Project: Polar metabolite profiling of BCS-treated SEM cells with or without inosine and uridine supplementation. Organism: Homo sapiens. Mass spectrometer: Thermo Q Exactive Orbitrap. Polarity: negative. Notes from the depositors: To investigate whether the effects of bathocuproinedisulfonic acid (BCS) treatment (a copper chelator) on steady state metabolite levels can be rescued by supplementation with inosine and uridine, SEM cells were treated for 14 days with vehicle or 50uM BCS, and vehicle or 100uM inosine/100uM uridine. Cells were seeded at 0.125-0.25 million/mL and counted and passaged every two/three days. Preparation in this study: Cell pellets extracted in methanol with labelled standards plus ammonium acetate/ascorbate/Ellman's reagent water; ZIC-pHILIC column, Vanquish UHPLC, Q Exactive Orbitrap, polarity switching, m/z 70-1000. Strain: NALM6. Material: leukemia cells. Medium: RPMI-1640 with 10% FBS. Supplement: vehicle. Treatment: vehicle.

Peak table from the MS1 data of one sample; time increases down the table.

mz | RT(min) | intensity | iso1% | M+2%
351.002 | 7.00 | 1.8e5 | - | -
139.995 | 7.00 | 1.4e5 | - | -
87.009 | 7.02 | 1.7e6 | - | -
128.984 | 7.02 | 2.6e5 | - | -
367.974 | 7.02 | 2.0e5 | - | -
398.959 | 7.02 | 1.1e5 | - | -
446.990 | 7.04 | 4.0e5 | - | -
331.048 | 7.04 | 3.1e5 | - | -
395.044 | 7.04 | 2.3e5 | - | -
163.040 | 7.04 | 2.0e5 | - | -
100.986 | 7.04 | 1.6e5 | - | -
340.204 | 7.04 | 1.5e5 | - | -
354.057 | 7.04 | 1.5e5 | - | -
174.042 | 7.06 | 9.3e5 | - | -
163.079 | 7.06 | 4.0e5 | - | -
290.057 | 7.06 | 2.7e5 | - | -
83.762 | 7.06 | 1.5e5 | - | -
152.037 | 7.06 | 1.4e5 | - | -
144.032 | 7.06 | 1.4e5 | - | -
143.073 | 7.06 | 1.3e5 | - | -
291.053 | 7.08 | 8.7e5 | - | -
362.053 | 7.08 | 1.5e5 | - | -
353.037 | 7.08 | 1.4e5 | - | -
476.073 | 7.08 | 1.4e5 | - | -
101.061 | 7.08 | 1.2e5 | - | -
118.016 | 7.08 | 1.2e5 | - | -
416.947 | 7.08 | 9.7e4 | - | -
275.021 | 7.08 | 8.3e4 | - | -
189.041 | 7.10 | 1.1e6 | - | -
323.026 | 7.10 | 2.1e5 | - | -
109.042 | 7.10 | 1.4e5 | - | -
114.021 | 7.10 | 1.2e5 | - | -
112.014 | 7.10 | 1.1e5 | - | -
169.015 | 7.10 | 9.3e4 | - | -
181.073 | 7.12 | 9.7e5 | - | -
275.002 | 7.12 | 2.7e5 | - | -
239.004 | 7.12 | 1.8e5 | - | -
266.998 | 7.12 | 1.8e5 | - | -
353.090 | 7.12 | 1.7e5 | - | -
423.058 | 7.12 | 1.3e5 | - | -
